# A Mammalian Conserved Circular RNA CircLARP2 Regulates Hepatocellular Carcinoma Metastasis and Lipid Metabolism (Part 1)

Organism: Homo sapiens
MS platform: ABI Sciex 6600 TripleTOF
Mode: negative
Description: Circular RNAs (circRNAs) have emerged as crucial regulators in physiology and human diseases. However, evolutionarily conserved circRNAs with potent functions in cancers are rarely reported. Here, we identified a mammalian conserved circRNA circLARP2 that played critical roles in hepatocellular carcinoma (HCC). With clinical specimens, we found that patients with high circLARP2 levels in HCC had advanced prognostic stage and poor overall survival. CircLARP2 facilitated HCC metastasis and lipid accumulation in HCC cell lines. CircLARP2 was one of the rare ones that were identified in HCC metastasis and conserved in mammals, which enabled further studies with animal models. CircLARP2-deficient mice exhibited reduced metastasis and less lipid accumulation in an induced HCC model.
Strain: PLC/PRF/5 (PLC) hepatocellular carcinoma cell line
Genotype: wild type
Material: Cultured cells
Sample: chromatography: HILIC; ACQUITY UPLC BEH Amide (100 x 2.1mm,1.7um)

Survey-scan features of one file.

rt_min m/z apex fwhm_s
7.97 380.009 6.0e3 4
7.97 184.987 5.9e3 6
7.97 574.998 1.8e3 4
7.97 406.672 1.7e3 4
7.97 261.026 1.5e3 5
7.98 652.050 7.7e3 4
7.98 421.002 3.5e3 6
7.98 168.039 2.2e3 5
7.98 500.976 2.0e3 4
7.98 174.946 1.9e3 4
7.98 85.029 1.3e3 3
8.00 357.003 4.1e3 5
8.00 319.039 3.6e3 7
8.00 388.941 2.3e3 5
8.00 254.911 1.8e3 4
8.00 583.087 1.7e3 4
8.00 171.137 1.3e3 6
8.01 601.021 4.4e3 4
8.01 394.978 3.3e3 6
8.01 254.918 2.2e3 6
8.01 418.005 1.4e3 8
8.02 506.988 3.8e3 7
8.02 363.040 3.1e3 3
8.02 239.019 2.5e3 5
8.02 603.008 1.6e3 10
8.02 462.949 1.2e3 6
8.03 61.017 8.2e3 4
8.03 334.875 3.5e3 5
8.03 578.210 3.4e3 4
8.03 558.071 1.2e3 6
8.03 623.066 1.2e3 5
8.04 583.110 1.2e3 5
8.05 284.041 5.2e3 4
8.05 588.073 3.8e3 6
8.05 128.034 3.3e3 4
8.05 314.902 2.4e3 11
8.06 636.047 8.9e3 4
8.06 942.137 5.5e3 3
8.06 241.055 4.7e3 5
8.06 384.986 4.7e3 9
8.06 404.094 2.8e3 3
8.06 401.730 2.6e3 5
8.06 622.065 2.3e3 5
8.06 525.101 1.4e3 4
8.06 515.104 1.2e3 3
8.06 683.171 1.1e3 3
8.07 388.064 3.2e3 4
8.07 576.024 3.0e3 5
8.07 247.042 2.1e3 10
8.07 330.063 2.1e3 9
8.07 216.930 2.0e3 5
8.07 211.000 1.9e3 11
8.07 129.020 1.8e3 6
8.07 110.987 1.4e3 5
8.07 944.143 1.2e3 3
8.07 332.017 1.1e3 4
8.08 558.013 9.8e3 3
8.08 62.963 8.6e3 17
8.08 427.022 5.4e3 7
8.08 158.925 5.0e3 7
8.08 136.963 2.8e3 4
8.08 414.844 2.6e3 7
8.08 464.020 2.4e3 4
8.08 958.106 2.4e3 3
8.08 324.027 2.2e3 10
8.08 292.927 2.2e3 8
8.08 178.883 2.0e3 8
8.08 171.006 1.8e3 7
8.08 462.098 1.8e3 6
8.08 229.011 1.7e3 10
8.08 419.051 1.5e3 5
8.08 78.718 1.5e3 9
8.08 487.038 1.4e3 4
8.08 196.896 1.1e3 6
8.09 238.892 6.6e3 6
8.09 855.188 4.5e3 3
8.09 401.014 3.9e3 11
8.09 563.205 3.0e3 3
8.09 414.850 2.5e3 5
8.09 595.026 2.4e3 7
8.09 533.017 2.2e3 9
8.09 216.927 2.2e3 8
8.09 406.004 1.8e3 9
8.09 308.980 1.7e3 5
8.09 80.963 1.6e3 20
8.09 138.019 1.2e3 8
8.09 444.037 1.1e3 5
8.09 644.156 1.1e3 4
8.10 334.879 5.0e3 6
8.10 422.087 3.5e3 5
8.10 424.989 2.4e3 4
8.10 347.055 1.8e3 11
8.10 353.006 1.7e3 6
8.10 79.958 1.2e3 6
8.10 481.443 1.1e3 5
8.12 236.902 9.7e3 8
8.12 885.116 9.5e3 4
8.12 442.016 4.2e3 8
8.12 154.060 2.7e3 9
8.12 295.989 2.5e3 10
8.12 404.130 1.9e3 6
8.12 567.052 1.9e3 4
8.12 292.921 1.8e3 8
8.12 272.001 1.6e3 6
8.12 389.040 1.5e3 8
8.12 131.083 1.4e3 24
8.12 362.050 1.4e3 6
8.12 523.046 1.2e3 7
8.13 608.082 7.0e3 10
8.13 243.027 5.8e3 9
8.13 254.913 3.6e3 3
8.13 461.149 2.8e3 3
8.13 174.945 2.8e3 12
8.13 504.943 2.4e3 6
8.13 404.135 2.4e3 7
8.13 198.917 1.8e3 7
8.13 405.137 1.1e3 5
8.14 296.982 1.0e4 10
8.14 620.019 7.1e3 4
8.14 416.971 3.3e3 4
8.14 742.069 3.0e3 4
8.14 358.090 2.9e3 5
8.14 1130.473 2.6e3 3
8.14 918.342 2.1e3 3
8.14 604.057 1.7e3 10
8.14 970.486 1.1e3 3
8.14 447.136 1.1e3 5
8.15 324.034 1.9e3 4
8.15 173.105 1.6e3 7
8.15 407.096 1.2e3 11
8.16 687.046 2.9e3 3
8.16 760.278 2.1e3 3
8.16 475.987 1.4e3 5
8.17 482.101 5.7e3 12
8.17 497.104 5.4e3 7
8.17 479.146 4.3e3 4
8.17 966.273 3.0e3 4
8.17 614.141 1.9e3 7
8.18 481.973 1.9e3 7
8.18 272.089 1.6e3 7
8.18 948.352 1.3e3 4
8.18 767.250 1.2e3 3
8.20 535.087 2.9e3 3
8.20 157.123 2.1e3 54
8.20 533.172 1.8e3 3
8.20 467.092 1.2e3 8
8.20 338.045 1.2e3 16
8.20 428.086 1.2e3 12
8.20 659.057 1.2e3 6
8.21 427.078 7.5e3 16
8.21 304.060 2.2e3 19
8.21 932.347 2.1e3 3
8.21 337.041 1.2e3 13
8.22 887.114 1.6e3 3
8.22 293.994 1.3e3 5
8.22 120.015 1.1e3 6
8.23 561.079 1.6e3 15
8.24 193.024 4.6e3 28
8.24 744.146 2.9e3 12
8.24 190.429 1.8e3 8
8.24 370.058 1.5e3 14
8.24 170.048 1.3e3 15
8.25 646.169 4.1e3 12
8.25 85.029 3.2e3 12
8.25 540.049 1.3e3 12
8.25 282.037 1.1e3 15
8.26 380.014 6.8e3 8
8.26 927.210 1.6e3 13
8.26 918.338 1.3e3 3
8.26 740.192 1.2e3 5
8.26 769.461 1.1e3 8
8.27 296.037 3.2e3 19
8.27 463.100 3.0e3 13
8.27 1012.308 2.0e3 7
8.27 324.033 1.4e3 3
8.27 306.072 1.2e3 9
8.28 129.019 4.8e3 21
8.28 244.060 3.7e3 18
8.28 147.029 2.6e3 22
8.28 112.011 2.4e3 17
8.28 87.009 2.2e3 15
8.28 628.162 2.2e3 11
8.28 328.162 1.6e3 8
8.28 791.280 1.5e3 10
8.30 122.985 3.8e3 13
8.30 829.238 2.9e3 11
8.30 217.004 2.5e3 53
8.30 130.998 1.9e3 20
8.30 120.012 1.6e3 19
8.31 608.214 3.3e3 13
8.31 241.059 2.8e3 14
8.32 239.017 6.6e3 26
8.32 67.019 1.4e3 15
8.32 1110.284 1.2e3 12
8.32 1195.370 1.2e3 10
8.33 1128.330 2.3e3 3
8.33 929.300 2.3e3 3
8.33 869.283 1.7e3 4
8.34 145.098 9.4e3 37
8.34 308.976 1.2e3 10
